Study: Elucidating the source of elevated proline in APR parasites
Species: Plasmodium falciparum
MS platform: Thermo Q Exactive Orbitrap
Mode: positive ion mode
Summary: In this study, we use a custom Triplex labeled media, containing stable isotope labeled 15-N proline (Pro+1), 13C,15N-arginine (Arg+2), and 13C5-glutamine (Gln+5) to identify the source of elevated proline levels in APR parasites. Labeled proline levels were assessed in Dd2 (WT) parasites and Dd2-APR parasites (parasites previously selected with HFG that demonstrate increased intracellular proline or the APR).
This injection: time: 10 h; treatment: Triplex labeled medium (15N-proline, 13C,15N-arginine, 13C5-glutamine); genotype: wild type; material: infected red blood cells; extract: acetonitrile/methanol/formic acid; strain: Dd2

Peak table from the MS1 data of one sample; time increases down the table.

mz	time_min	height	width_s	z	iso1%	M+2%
315.134	2.27	6.5e5	2	1	24	-
256.227	2.27	4.1e5	2	1	21	-
641.261	2.27	3.0e5	2	1	36	-
244.082	2.27	2.4e5	3	-	-	-
172.170	2.27	2.1e5	2	-	-	-
593.599	2.27	1.8e5	2	1	45	-
217.108	2.27	1.6e5	3	-	-	-
494.193	2.27	1.2e5	3	1	37	-
129.091	2.27	1.2e5	2	-	-	-
231.123	2.27	1.1e5	3	-	-	-
283.108	2.27	1.1e5	7	-	-	-
328.321	2.28	4.8e5	2	1	24	-
333.145	2.28	3.6e5	6	1	26	-
509.505	2.28	2.6e5	2	1	39	-
229.180	2.28	2.6e5	2	-	-	-
326.306	2.28	2.4e5	2	1	20	-
254.212	2.28	2.2e5	2	1	19	-
161.133	2.28	2.1e5	3	-	-	-
84.044	2.28	1.9e5	30	-	-	-
345.145	2.28	1.9e5	2	-	-	-
375.156	2.28	1.8e5	3	1	26	-
133.101	2.28	1.7e5	2	-	-	-
391.150	2.28	1.6e5	3	1	31	-
151.148	2.28	1.6e5	2	-	-	-
111.081	2.28	1.6e5	4	-	-	-
438.380	2.28	1.6e5	4	1	27	-
250.178	2.28	1.5e5	2	-	-	-
137.096	2.28	1.4e5	6	-	-	-
373.140	2.28	1.3e5	2	-	-	-
179.143	2.28	3.8e5	2	1	12	-
109.101	2.28	3.7e5	2	1	9	-
242.212	2.28	3.0e5	3	1	18	-
98.060	2.28	2.4e5	2	-	-	-
95.086	2.28	2.3e5	2	-	-	-
121.101	2.28	1.9e5	7	-	-	-
255.113	2.28	1.2e5	2	-	-	-
135.117	2.28	1.2e5	5	-	-	-
147.117	2.28	1.1e5	3	-	-	-
81.070	2.28	1.1e5	2	-	-	-
197.154	2.28	4.2e5	2	1	23	-
